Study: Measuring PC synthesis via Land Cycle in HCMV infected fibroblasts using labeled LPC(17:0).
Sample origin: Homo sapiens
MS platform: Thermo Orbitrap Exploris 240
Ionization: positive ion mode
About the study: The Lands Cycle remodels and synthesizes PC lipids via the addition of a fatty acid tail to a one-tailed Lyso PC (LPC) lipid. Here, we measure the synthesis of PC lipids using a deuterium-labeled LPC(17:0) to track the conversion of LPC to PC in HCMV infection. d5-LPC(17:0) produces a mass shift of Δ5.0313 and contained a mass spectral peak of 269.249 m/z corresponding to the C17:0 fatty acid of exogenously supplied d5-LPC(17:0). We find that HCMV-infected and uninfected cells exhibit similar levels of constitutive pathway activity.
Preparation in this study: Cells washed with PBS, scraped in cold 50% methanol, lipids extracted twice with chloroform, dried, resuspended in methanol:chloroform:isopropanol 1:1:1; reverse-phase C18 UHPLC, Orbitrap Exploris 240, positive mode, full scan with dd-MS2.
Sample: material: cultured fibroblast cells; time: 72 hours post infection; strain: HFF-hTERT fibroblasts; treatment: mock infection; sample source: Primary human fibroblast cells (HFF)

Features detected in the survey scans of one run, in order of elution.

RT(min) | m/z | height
10.65 | 665.5247 | 1.1e5
10.66 | 1448.0400 | 2.8e5
10.66 | 660.5697 | 2.3e5
10.66 | 744.6635 | 1.6e5
10.66 | 632.6341 | 1.1e5
10.67 | 838.7859 | 3.2e5
10.67 | 760.6504 | 7.2e4
10.72 | 874.7859 | 2.8e5
10.72 | 752.6765 | 9.6e4
10.72 | 1473.0511 | 9.4e4
10.72 | 795.6474 | 9.4e4
10.72 | 836.7703 | 9.1e4
10.72 | 860.7705 | 6.4e4
10.73 | 790.6920 | 2.7e5
10.73 | 702.5431 | 7.6e4
10.78 | 1277.3541 | 3.4e5
10.78 | 1276.3532 | 2.5e5
10.79 | 726.6971 | 9.6e4
10.79 | 731.6526 | 6.3e4
10.79 | 691.6599 | 6.1e4
10.80 | 641.5870 | 1.3e5
10.80 | 810.7910 | 8.2e4
10.81 | 754.6921 | 6.8e5
10.81 | 838.7859 | 4.0e5
10.81 | 759.6476 | 1.6e5
10.83 | 778.6918 | 1.2e5
10.83 | 796.7390 | 7.1e4
10.84 | 740.6765 | 3.0e5
10.84 | 824.7702 | 2.5e5
10.84 | 862.7859 | 9.4e4
10.84 | 745.6321 | 6.5e4
10.85 | 816.7072 | 1.4e5
10.87 | 900.8015 | 1.2e5
10.94 | 771.6474 | 2.9e5
10.94 | 808.7390 | 9.3e4
10.94 | 804.7082 | 9.3e4
10.95 | 836.7701 | 1.8e5
10.95 | 892.7386 | 1.6e5
10.95 | 976.8323 | 1.4e5
10.98 | 529.5319 | 1.3e5
10.98 | 524.5765 | 1.1e5
10.98 | 1475.0660 | 7.2e4
10.99 | 507.5499 | 1.9e5
11.01 | 1476.0695 | 6.6e4
11.03 | 848.7701 | 6.1e4
11.04 | 797.6632 | 4.7e5
11.04 | 834.7547 | 1.5e5
11.05 | 1351.3728 | 2.7e5
11.06 | 862.7856 | 2.7e5
11.07 | 1350.3718 | 1.7e5
11.07 | 866.7232 | 8.4e4
11.07 | 835.7581 | 8.1e4
11.07 | 879.8118 | 6.0e4
11.08 | 599.5401 | 6.4e4
11.14 | 888.8016 | 3.3e5
11.14 | 860.7700 | 1.5e5
11.14 | 926.8175 | 1.1e5
11.14 | 950.8165 | 9.1e4
11.15 | 823.6788 | 3.6e5
11.15 | 780.7077 | 2.8e5
11.15 | 864.8014 | 2.6e5
11.15 | 842.7229 | 1.1e5
11.18 | 893.7425 | 8.3e4
11.19 | 785.6631 | 8.0e4
11.22 | 964.8350 | 1.5e5
11.22 | 936.8019 | 1.1e5
11.22 | 1051.9142 | 7.5e4
11.23 | 978.8482 | 8.5e5
11.24 | 899.7097 | 3.4e5
11.25 | 914.8167 | 9.3e4
11.25 | 921.7651 | 6.0e4
11.26 | 890.8168 | 3.0e5
11.26 | 866.8169 | 2.3e5
11.26 | 811.6790 | 1.2e5
11.26 | 787.6776 | 7.5e4
11.27 | 806.7234 | 3.9e5
11.27 | 950.7949 | 3.6e5
11.28 | 844.7390 | 4.9e5
11.28 | 863.6911 | 3.7e5
11.28 | 922.7647 | 2.6e5
11.28 | 907.7283 | 1.7e5
11.28 | 936.7775 | 8.4e4
11.28 | 901.6464 | 6.5e4
11.29 | 885.6729 | 6.3e5
11.29 | 838.7858 | 1.4e5
11.30 | 768.7077 | 8.0e5
11.30 | 852.8014 | 7.0e5
11.30 | 773.6630 | 2.0e5
11.30 | 849.6945 | 1.6e5
11.31 | 845.7423 | 3.0e5
11.33 | 1424.3906 | 1.6e5
11.33 | 720.6656 | 8.0e4
11.35 | 696.6658 | 1.2e5
11.36 | 928.8325 | 3.4e5
11.36 | 617.5270 | 2.5e5
11.36 | 369.3516 | 2.2e5
11.36 | 612.5717 | 6.9e4
11.37 | 832.7391 | 2.4e5
11.38 | 837.6945 | 8.0e4
11.40 | 799.6787 | 8.3e5
11.40 | 864.8015 | 5.2e5
11.40 | 815.6531 | 1.2e5
11.41 | 836.7704 | 2.8e5
11.41 | 868.7391 | 1.5e5
11.41 | 850.7858 | 1.4e5
11.42 | 766.7433 | 6.3e4
11.46 | 875.7097 | 2.5e5
11.47 | 870.7545 | 8.6e5
11.47 | 954.8478 | 6.1e5
11.47 | 941.8348 | 1.0e5
11.47 | 912.8003 | 7.9e4
11.48 | 841.6683 | 2.2e5
11.48 | 877.8043 | 1.5e5
11.48 | 893.6824 | 6.7e4
11.48 | 549.4874 | 6.3e4
11.49 | 258.2701 | 6.7e4
11.51 | 890.8169 | 9.4e5
11.51 | 782.7233 | 5.0e5
11.51 | 862.7858 | 4.7e5
11.51 | 938.8168 | 4.7e5
11.51 | 978.8481 | 3.5e5
11.51 | 866.8169 | 3.2e5
11.51 | 876.8011 | 2.5e5
11.51 | 952.8322 | 2.2e5
11.51 | 787.6781 | 1.2e5
11.51 | 900.7129 | 9.2e4
11.51 | 964.8329 | 8.9e4
11.51 | 792.7590 | 6.3e4
11.52 | 966.8482 | 8.3e5
11.52 | 923.7809 | 2.4e5
11.52 | 917.6989 | 2.2e5
11.52 | 464.3735 | 1.5e5
11.52 | 858.7549 | 1.4e5
11.52 | 488.3006 | 9.0e4
11.52 | 209.2013 | 8.0e4
11.52 | 853.8050 | 6.5e4
11.54 | 638.5868 | 7.5e4
11.56 | 414.2701 | 1.7e5
11.56 | 924.8377 | 1.0e5
11.56 | 859.7579 | 8.1e4
11.56 | 750.5589 | 7.6e4
11.56 | 709.5322 | 7.5e4
11.56 | 527.3197 | 6.0e4
11.57 | 772.6967 | 6.9e5
11.57 | 688.6028 | 6.4e5
11.57 | 693.5582 | 4.8e5
11.57 | 889.8051 | 1.8e5
11.57 | 758.6811 | 1.4e5
11.57 | 278.2454 | 9.6e4
11.57 | 730.6497 | 9.2e4
11.57 | 441.2976 | 7.9e4
11.58 | 916.8324 | 5.1e5
11.58 | 627.5709 | 1.7e5
11.59 | 1498.4098 | 1.5e5
11.59 | 728.6919 | 6.7e4
11.61 | 917.8361 | 3.3e5
11.61 | 920.7700 | 2.0e5
11.62 | 808.7389 | 8.5e5
11.62 | 892.8327 | 7.1e5
11.62 | 888.8014 | 3.0e5
11.62 | 813.6945 | 2.5e5
11.62 | 1004.8641 | 1.3e5
11.62 | 1133.8684 | 6.6e4
11.63 | 867.6836 | 1.3e5
11.63 | 631.5423 | 6.5e4
11.66 | 643.5426 | 3.6e5
11.66 | 638.5875 | 8.6e4
11.67 | 664.6026 | 4.5e5
11.67 | 669.5582 | 4.3e5
11.67 | 748.6967 | 4.2e5
11.67 | 722.6813 | 2.4e5
11.67 | 724.5276 | 1.0e5
11.67 | 734.6806 | 9.8e4
11.67 | 502.2928 | 7.1e4
11.68 | 970.7855 | 7.1e4
11.70 | 918.8481 | 8.8e5
11.70 | 839.7098 | 2.9e5
11.70 | 908.7703 | 7.1e4
11.71 | 877.8033 | 8.4e4
11.74 | 801.6943 | 5.7e5
11.74 | 914.8167 | 3.1e5
11.74 | 838.7860 | 2.1e5
11.74 | 893.6991 | 1.5e5
11.74 | 929.8357 | 1.0e5
11.74 | 852.8016 | 8.7e4
11.74 | 817.6684 | 7.9e4
11.74 | 992.8636 | 6.5e4
11.76 | 942.8482 | 6.1e5
11.76 | 866.8169 | 3.8e5
11.76 | 946.7849 | 8.4e4
11.77 | 698.6812 | 4.2e5
11.77 | 1216.0959 | 1.7e5
11.78 | 756.6656 | 3.8e5
11.78 | 1316.1271 | 1.3e5
11.78 | 614.5870 | 1.0e5
11.78 | 635.5162 | 7.4e4
11.79 | 770.6805 | 1.6e5
11.79 | 697.5918 | 7.0e4
11.80 | 735.5476 | 2.9e5
11.80 | 741.6293 | 2.7e5
